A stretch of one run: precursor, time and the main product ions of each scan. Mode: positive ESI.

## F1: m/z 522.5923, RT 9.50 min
90.9772 67
153.0347 44
158.9665 39
169.9508 42
184.8838 75
207.1314 39
209.9100 42
218.9221 100
226.9504 97
233.9548 37
238.2435 39
242.2472 39
252.8761 98
262.7462 37
270.2625 36
296.8627 37
298.3460 34
379.0256 36
397.0066 55
427.1958 39
446.9099 36
449.1976 36
463.1867 52
474.9525 41
481.9937 41
507.4336 41
519.3912 37
520.3931 37

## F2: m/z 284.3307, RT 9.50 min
80.9477 9
82.9422 4
90.9767 8
119.9743 4
136.0738 4
160.0138 4
182.1042 5
210.8898 8
216.8912 3
216.9206 16
218.9254 3
227.0667 3
233.2282 3
246.0924 3
252.9108 5
256.8923 3
259.8802 4
261.8957 2
262.9038 6
277.9089 3
279.9095 4
281.9005 3
284.3317 100

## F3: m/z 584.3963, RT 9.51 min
145.0484 8
157.1284 10
165.9323 7
177.0885 7
209.0722 7
215.1305 6
215.1681 11
259.9160 7
295.9384 6
320.8635 6
323.0448 7
346.9856 7
382.0126 6
392.7434 6
401.2256 7
406.9803 7
407.7420 6
411.3690 6
414.9069 6
420.8913 6
521.2839 6
568.4083 7
580.1917 8
581.4585 7
581.4779 8
582.3596 21
582.8676 7
584.3929 100

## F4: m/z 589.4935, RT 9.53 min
99.0693 5
119.0788 6
158.9643 5
189.0580 5
190.0239 6
209.0105 6
216.9199 6
218.9187 4
218.9393 5
218.9689 5
226.9570 10
239.1620 5
250.8859 5
253.2263 5
268.2617 6
268.9527 7
313.1311 4
347.2698 12
354.9000 5
451.9466 6
469.0064 5
498.8245 5
554.8613 4
584.3723 5
587.3270 5
587.4321 10
587.5543 100
589.4956 94

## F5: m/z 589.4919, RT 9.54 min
80.9454 4
90.9740 5
97.0842 3
147.0842 2
175.1359 3
202.0581 2
216.9241 5
226.9474 4
295.1036 2
347.2062 2
347.2670 4
348.2717 5
371.8056 3
401.0031 3
420.8831 3
564.0992 3
568.9890 3
569.0627 3
571.3382 3
585.9395 3
586.4903 3
586.5466 3
587.0112 3
587.4140 6
587.4662 5
587.5473 43
587.6174 2
589.4932 100

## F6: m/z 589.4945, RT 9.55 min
90.9748 3
226.9532 2
253.2163 2
254.9836 2
347.2679 7
348.2665 1
352.9009 2
586.4421 2
587.4626 4
587.5452 29
589.4915 100

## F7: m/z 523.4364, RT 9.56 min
90.9775 21
137.0568 6
158.9576 11
184.8931 8
190.9016 10
195.9691 6
204.9860 7
216.9202 15
235.0944 6
268.3117 6
270.3174 13
286.9817 9
298.3407 13
311.1690 7
349.2841 6
371.2469 6
387.0152 6
416.9757 7
443.1012 6
444.0540 8
449.3270 7
452.9503 6
454.9169 7
455.0342 6
461.1892 6
509.2674 6
521.3006 8
523.4410 100

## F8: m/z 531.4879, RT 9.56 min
80.9460 6
90.9766 21
132.9857 5
140.0730 5
158.9620 19
193.9917 6
196.0807 7
213.9669 6
226.9518 100
247.0905 8
264.2655 7
285.8121 6
330.9784 6
347.9648 9
362.8932 9
362.9245 9
392.8961 8
394.2018 6
465.2061 6
478.2541 6
479.4930 8
485.0900 10
500.9848 7
510.5125 6
529.4210 7
529.4646 9
529.5610 6
531.4837 92

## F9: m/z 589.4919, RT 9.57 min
80.9484 2
90.9771 2
125.0949 1
175.0302 1
185.8882 1
216.9259 4
281.2565 1
295.3411 1
347.2632 10
348.2693 1
352.7985 2
352.8978 3
362.9335 2
390.2025 2
419.2416 1
420.8937 1
465.2368 1
519.1111 1
530.3945 2
558.0297 2
586.4810 1
586.8649 1
587.2836 1
587.3765 1
587.4255 4
587.4888 3
587.5513 26
589.4905 100

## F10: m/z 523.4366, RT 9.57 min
137.0553 5
172.9844 6
193.9489 7
195.9656 7
197.1131 4
201.0443 6
207.0230 6
216.9244 20
217.9247 5
226.9507 16
245.0718 4
252.2654 6
252.8623 5
268.3035 11
270.3196 7
274.1562 7
282.2411 6
285.9568 4
298.3517 18
315.2906 4
320.8668 8
337.2775 6
352.9587 4
356.0793 7
504.5476 5
521.3599 5
521.8597 5
523.4329 100

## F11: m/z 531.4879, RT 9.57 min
90.9748 14
151.9824 3
158.9577 6
160.9171 4
171.0141 3
191.0134 2
194.9278 3
205.0455 2
216.0932 2
218.8837 2
221.7718 2
222.9728 2
226.9536 33
228.9539 3
231.0128 3
283.2692 2
288.2836 2
303.0152 3
352.8466 3
390.1939 2
420.8038 2
461.2319 2
462.0276 2
495.4158 2
529.2695 2
529.4090 3
529.5373 3
531.4897 100

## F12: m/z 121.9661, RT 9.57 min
121.0666 7
121.9459 14
121.9669 100
122.0727 16
122.0971 12

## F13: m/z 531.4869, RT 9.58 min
80.9459 1
90.9765 3
154.9723 1
158.9677 3
164.9249 1
184.8915 1
216.0912 1
226.9249 1
226.9536 15
227.9622 1
242.2804 1
255.2394 1
262.9295 1
271.2815 1
273.1089 1
387.1827 1
395.1317 1
407.3210 1
460.2806 1
460.9207 1
463.0488 1
469.8133 1
493.5827 1
510.9697 1
528.5012 1
529.0122 1
529.4062 1
531.4883 100

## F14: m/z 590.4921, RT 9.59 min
120.9898 6
139.0177 7
158.1062 8
184.8910 8
216.9216 10
226.9477 17
258.2763 7
318.0745 7
318.2324 7
324.3620 8
347.2666 16
351.9348 7
370.8840 7
420.9111 7
422.9799 7
491.2161 9
508.2187 8
524.8243 8
565.0193 7
586.5847 7
587.4305 12
587.5516 100
588.3896 12
588.4324 8
588.5005 10
588.5581 78
588.9445 8
590.4859 100

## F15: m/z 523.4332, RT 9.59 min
90.9864 8
120.9919 9
130.9692 7
158.9637 12
171.1067 8
184.8909 14
190.9079 24
216.9226 21
218.9194 15
219.0045 16
226.9504 19
231.1753 9
270.3153 28
288.9489 9
293.8419 12
298.3445 32
299.3540 18
344.1860 8
351.9359 8
449.2961 9
486.9802 10
505.3151 9
520.3187 9
520.4191 8
520.6236 8
521.3160 9
521.4266 19
523.4329 100

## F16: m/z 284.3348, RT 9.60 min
80.9470 9
90.9753 8
92.9516 7
116.9705 8
118.9679 4
142.0085 4
148.9801 4
168.8042 3
170.0297 5
173.0975 4
195.9619 4
201.0769 3
216.9310 8
216.9750 5
217.0892 4
217.8857 4
218.0912 3
228.8948 4
232.8807 4
233.9048 10
239.1309 3
253.9084 3
258.8881 8
261.8905 7
266.2529 5
279.9014 3
282.2886 3
284.3340 100

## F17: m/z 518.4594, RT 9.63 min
80.9473 15
90.9746 21
138.9867 10
152.9655 9
155.0288 8
158.9614 13
191.0017 8
206.8969 7
216.9021 9
216.9249 11
217.9572 7
226.9529 14
246.0858 11
263.0642 9
268.0109 8
270.3171 9
276.2309 13
289.2458 8
298.3502 30
383.1016 10
384.8511 8
433.0249 10
451.4615 7
497.0225 8
515.3536 33
516.2167 8
516.3614 19
518.4561 100

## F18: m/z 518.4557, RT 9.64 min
158.9625 5
216.9265 11
222.9559 2
226.9514 3
243.8549 3
252.8734 2
254.0415 2
257.8144 2
259.0031 2
270.3242 10
283.0143 2
298.3550 4
317.2125 2
318.2068 4
335.0674 2
362.3803 3
363.1287 2
385.1950 5
431.2268 2
434.9609 2
450.9929 3
461.2449 2
475.3542 3
479.0284 2
515.3554 7
515.4472 4
516.3657 4
518.4560 100

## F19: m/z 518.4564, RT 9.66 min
90.9743 1
143.0168 1
150.0928 1
156.9926 1
212.0977 1
212.9950 2
216.9226 3
218.9244 1
226.9530 3
243.8954 1
243.9299 1
253.2701 1
270.3231 2
278.8922 1
291.2504 1
298.3456 1
312.9737 1
352.9006 1
453.9850 1
477.3876 1
479.9958 1
492.4467 1
511.9469 1
515.3214 1
515.3576 3
515.4055 2
516.3615 3
518.4568 100

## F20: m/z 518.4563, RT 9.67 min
80.9475 1
123.0410 1
134.0223 1
158.8873 1
216.9231 3
218.9177 1
226.9560 3
245.1163 1
270.3177 2
294.9404 1
322.2694 1
338.9114 1
381.0896 1
422.3449 1
430.3708 1
451.2632 1
462.7339 1
495.1613 1
498.0657 1
513.1393 1
515.2280 1
515.3554 2
516.3201 1
516.3574 2
516.4426 1
516.7950 1
516.8494 1
518.4544 100

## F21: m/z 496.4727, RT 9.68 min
90.9748 16
108.0359 11
115.0738 8
157.0013 9
158.9651 100
159.9600 9
162.9119 10
172.0135 9
174.9703 11
205.0085 9
226.9540 58
233.2296 14
237.2236 11
254.2521 41
268.2573 14
272.2576 7
290.9663 8
292.2060 8
362.9227 11
362.9581 9
363.0523 12
426.2078 10
427.1284 8
430.9149 16
451.2342 9
474.3701 8
494.2270 12
494.5646 66

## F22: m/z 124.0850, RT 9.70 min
84.0550 1
106.9713 1
124.0871 100

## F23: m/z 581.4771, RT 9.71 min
123.0395 9
123.1157 10
135.0691 10
152.9828 10
174.9977 9
175.1297 9
184.8891 12
191.0639 9
195.9732 13
213.9766 14
215.1438 10
226.9557 21
267.9399 9
298.3630 16
310.2819 15
343.3051 10
381.9006 9
382.9817 9
411.9897 9
416.7736 9
445.3386 10
543.0031 13
557.9830 10
578.5218 9
578.6562 58
579.5336 9
579.6559 33
581.4711 100

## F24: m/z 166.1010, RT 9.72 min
83.0588 3
85.0377 4
124.0874 73
125.0804 10
126.0761 5
145.0229 4
166.0996 100

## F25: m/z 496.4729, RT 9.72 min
90.9762 38
101.0725 12
138.1319 10
148.9325 8
153.0041 10
158.0255 7
158.9663 63
171.0085 10
190.8954 11
203.0584 8
220.2252 10
226.2250 8
226.8858 9
226.9522 100
237.2245 44
254.2470 23
255.2505 9
258.0099 8
259.9060 9
267.9747 9
272.2567 9
294.9411 8
301.0629 7
349.1207 8
380.8105 7
427.0081 8
494.5183 12
494.5688 69

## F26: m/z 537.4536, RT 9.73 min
129.1011 6
147.0093 11
148.0057 7
158.9682 5
191.1130 5
200.9541 5
222.0925 7
242.2877 5
243.9426 4
252.2498 5
264.2700 7
282.2807 7
284.2855 7
287.1579 4
298.3441 6
324.9098 5
325.0297 6
336.9265 9
368.9988 6
435.2596 5
492.9343 6
496.3443 5
497.3803 8
520.5064 7
534.3419 5
534.5062 5
535.3176 6
537.4520 100

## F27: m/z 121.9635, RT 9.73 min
105.0692 8
121.9669 100

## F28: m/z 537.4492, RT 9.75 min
81.0681 5
186.1571 5
195.0962 5
200.9496 5
203.0535 5
256.0651 5
256.2670 5
264.2664 7
281.2932 8
282.2861 14
297.3431 6
298.8622 6
311.2880 10
319.2103 6
331.1143 5
336.9260 21
366.9789 6
402.1346 7
492.2846 7
497.3886 5
499.3928 5
500.9337 6
518.5055 7
520.5122 8
534.4984 5
535.3065 6
535.4431 7
537.4505 100

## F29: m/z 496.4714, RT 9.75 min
80.9469 8
95.0856 8
125.1218 8
158.9622 38
171.0154 15
192.8837 13
210.0701 10
226.9504 100
236.1347 8
237.1269 12
237.2186 15
254.2483 29
256.2625 8
269.1268 8
272.2535 12
273.2241 8
273.2650 8
276.9906 8
294.9499 11
326.8819 10
356.1991 10
362.9205 12
363.1478 12
420.2027 10
443.1559 9
475.3979 13
493.2560 9
494.5656 67

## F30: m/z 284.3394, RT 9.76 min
80.9470 100
90.9731 19
116.9727 44
118.9597 25
146.9942 18
148.9330 20
158.9595 36
159.0747 25
165.0824 20
210.8847 26
216.9237 45
226.8960 20
228.8932 47
230.8894 24
232.8951 23
239.1254 26
241.2751 22
242.2864 27
243.1063 18
251.9135 23
257.8967 26
261.8950 26
267.9700 25
280.9112 35

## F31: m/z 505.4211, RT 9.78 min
120.9699 9
132.9871 9
158.9652 21
184.8932 23
193.0814 7
203.0296 8
204.1495 7
214.9979 8
243.9134 7
254.2444 8
269.1392 7
278.1313 9
282.2802 7
300.9934 8
335.0307 7
371.0208 7
371.1575 9
379.0497 8
388.8528 11
435.0918 7
438.9530 12
439.1487 11
456.8241 7
457.2608 7
463.3799 7
503.2880 41
503.3514 14
505.4243 100

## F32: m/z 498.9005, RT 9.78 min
90.9765 30
107.9573 6
144.0846 6
151.0169 5
158.9232 6
158.9679 21
175.8555 5
191.0193 6
226.9132 5
226.9511 100
227.9528 5
237.2239 5
242.2427 4
267.1465 8
273.0292 5
294.9400 5
294.9616 5
311.2890 8
320.8700 5
342.9602 6
362.9010 5
362.9383 5
388.8638 7
414.9700 5
495.5599 8
496.3326 11
496.8267 9
497.3988 6

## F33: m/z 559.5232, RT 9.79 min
82.9418 9
90.9776 43
120.9818 8
158.9635 10
216.9223 15
218.9239 8
226.9535 47
286.1167 8
286.9998 9
291.1364 7
307.0107 9
325.9820 8
336.9344 7
352.8960 8
353.7837 7
420.8727 10
457.1982 7
511.9787 9
518.9959 7
520.9473 7
538.5298 10
556.2662 10
556.5379 15
557.2620 7
557.3946 15
557.4265 8
557.5385 17
559.5190 100

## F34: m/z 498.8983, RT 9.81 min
90.9756 31
158.9633 42
221.1178 7
222.9823 6
223.1517 5
226.9517 100
227.9533 8
231.0213 5
237.2249 5
244.9750 7
251.1506 7
251.2340 5
254.2569 6
293.0175 6
314.2126 6
355.0624 6
362.9258 15
366.8409 5
390.9839 7
430.9325 6
435.2195 5
452.0421 6
457.3350 5
460.9968 7
495.5746 6
496.3338 6
496.5733 7
496.8374 13

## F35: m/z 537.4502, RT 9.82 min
90.9745 11
154.0869 6
158.9676 11
198.8996 7
200.9507 20
208.9964 10
217.0787 6
226.9599 6
232.0777 6
233.0256 6
233.0774 6
243.9514 6
264.2589 8
270.2814 6
282.2678 16
283.2856 10
295.9084 7
299.2980 9
313.0320 7
328.1930 7
403.9400 7
446.2438 6
457.1637 6
499.4035 6
534.2339 6
535.3182 8
535.4612 8
537.4482 100

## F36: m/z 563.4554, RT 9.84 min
90.9762 27
135.0001 11
137.1324 18
139.1094 11
158.9635 34
203.0662 9
209.1210 15
226.9525 100
242.8556 12
243.1588 8
252.8796 8
259.1295 8
264.1272 8
282.2774 14
305.1588 8
310.3094 12
326.8795 12
362.9270 18
415.2417 13
427.1707 10
457.2532 9
560.3010 10
560.4815 9
560.5200 56
561.3165 38
561.3997 38
561.5248 25
563.4613 89

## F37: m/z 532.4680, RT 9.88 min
90.9755 22
158.9653 36
226.9517 96
227.9539 6
284.8176 4
462.9826 4
530.3648 4
532.4707 100

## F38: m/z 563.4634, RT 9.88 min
80.9495 10
90.9737 13
158.9652 59
168.0360 8
197.0785 8
200.9465 8
226.9525 62
229.0206 8
264.2753 15
267.2630 8
282.2777 20
301.1509 8
312.3316 9
328.3206 8
362.9290 36
397.2436 10
450.8888 8
493.2112 10
545.5124 9
546.5480 7
560.2556 9
560.4299 9
560.5252 51
561.2847 12
561.3314 51
561.4800 10
561.5311 23
563.4664 100

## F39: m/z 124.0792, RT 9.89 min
82.0628 32
82.9350 95
83.0590 100
84.0528 34
84.0768 61
107.0607 48

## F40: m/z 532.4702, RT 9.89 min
90.9757 9
148.0103 2
158.9688 5
190.9118 2
226.8895 2
226.9508 41
235.2133 2
416.9708 2
530.3569 2
532.4718 100

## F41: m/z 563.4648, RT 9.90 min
90.9762 18
158.9652 26
159.9814 4
176.0621 4
226.9532 37
233.2337 3
246.1853 6
252.8786 3
267.9835 5
281.2965 8
282.2854 5
310.2664 4
310.3094 8
315.9593 6
321.9242 3
362.9240 11
420.0807 4
420.8900 4
430.9204 7
446.3474 3
498.8952 3
560.1036 3
560.5201 18
561.3265 30
561.3746 10
561.4816 9
561.5332 4
563.4666 100

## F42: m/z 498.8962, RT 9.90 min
90.9759 48
158.9652 41
182.9043 6
184.8881 9
199.9855 5
226.8090 5
226.9100 5
226.9533 100
247.9581 5
252.8689 12
253.1168 8
255.0579 5
256.2571 5
261.1142 5
283.2653 7
293.1435 6
294.9372 19
296.9973 7
302.9943 8
360.1349 8
362.9313 8
399.2605 5
478.0327 6
495.5650 9
496.3279 7
496.5791 7
497.3346 6
497.3917 8

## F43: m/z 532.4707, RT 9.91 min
90.9760 4
158.9647 6
159.9661 1
184.8880 1
204.9860 1
210.1069 1
226.9545 20
290.2437 4
409.1078 1
420.7777 1
484.2823 1
530.4558 1
532.4727 100

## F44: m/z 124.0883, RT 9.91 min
82.9372 1
83.0587 3
84.0425 1
124.0870 100

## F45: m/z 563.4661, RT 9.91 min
90.9736 15
156.9843 12
158.9649 15
209.0814 6
219.1370 8
226.9231 22
226.9509 43
240.9677 6
252.2730 6
282.2779 34
299.3088 8
310.3268 8
314.3373 7
326.8712 5
326.9514 6
336.9948 6
353.8622 5
358.9594 11
360.9837 8
362.9205 15
430.9124 14
443.2401 6
457.2791 8
513.2103 5
560.5247 43
561.3309 31
561.5399 12
563.4682 100

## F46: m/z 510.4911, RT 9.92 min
80.9470 18
149.1334 19
156.1442 21
158.9634 17
174.9439 21
179.0286 19
225.2238 19
226.9532 35
233.2222 33
235.9717 21
251.2384 41
256.2648 59
260.9243 18
263.9727 27
268.2034 20
268.2642 100
269.2454 18
276.9513 25
283.2703 35
304.9785 20
445.8957 19
453.2174 20
467.0049 22
480.8020 18
493.5195 19
507.8108 38
508.5541 25
508.6071 49

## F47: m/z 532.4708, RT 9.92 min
90.9758 2
158.9641 3
194.0831 1
200.9521 1
201.1204 1
208.9163 1
226.9509 12
270.9772 1
288.1592 1
290.2503 1
291.2545 1
326.8782 1
362.9301 1
532.4719 100

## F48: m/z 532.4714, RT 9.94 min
90.9759 6
120.9837 1
158.9643 5
172.9841 1
200.9538 1
205.0458 1
226.9064 1
226.9517 12
231.0002 1
236.8762 1
261.1466 1
268.9728 1
284.8185 1
290.2422 1
312.8825 1
339.3509 1
365.1032 1
367.1030 1
396.9135 1
398.9617 1
413.0347 1
517.7347 1
523.5646 1
529.3666 1
529.4252 1
529.4653 1
530.4540 1
532.4724 100

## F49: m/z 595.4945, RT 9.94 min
90.9772 10
123.0398 4
132.9912 5
140.0727 5
147.0149 4
158.9652 10
165.0907 4
219.0426 5
226.9230 6
226.9552 10
239.9834 5
302.9598 3
314.9633 4
326.0145 3
362.9392 12
371.3148 4
399.1165 4
430.9264 5
436.9912 5
437.2328 6
458.9413 5
470.9897 4
479.2390 4
503.9405 4
573.8950 5
593.2986 5
593.4852 8
595.4905 100

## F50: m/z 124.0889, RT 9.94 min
83.0567 2
84.0437 2
94.0162 1
95.0511 1
107.0605 1
121.9651 1
124.0868 100

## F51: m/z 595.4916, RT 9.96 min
90.9730 3
140.9664 3
158.9655 5
188.9760 2
200.9533 2
222.9858 2
224.9637 2
226.8801 2
226.9535 12
252.8338 2
252.8778 4
272.9884 2
287.8950 2
291.2124 2
303.1597 2
309.3215 2
310.3168 5
328.3427 2
342.8686 2
346.7041 2
356.9869 2
500.8772 2
501.5898 2
560.5281 2
592.6467 2
593.2686 2
593.4363 2
595.4913 100

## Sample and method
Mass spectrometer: impact
Sample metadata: run type: blank; method: C18 reverse phase, ESI positive, Maxis Impact HD
Dataset: Malawi Legume Study
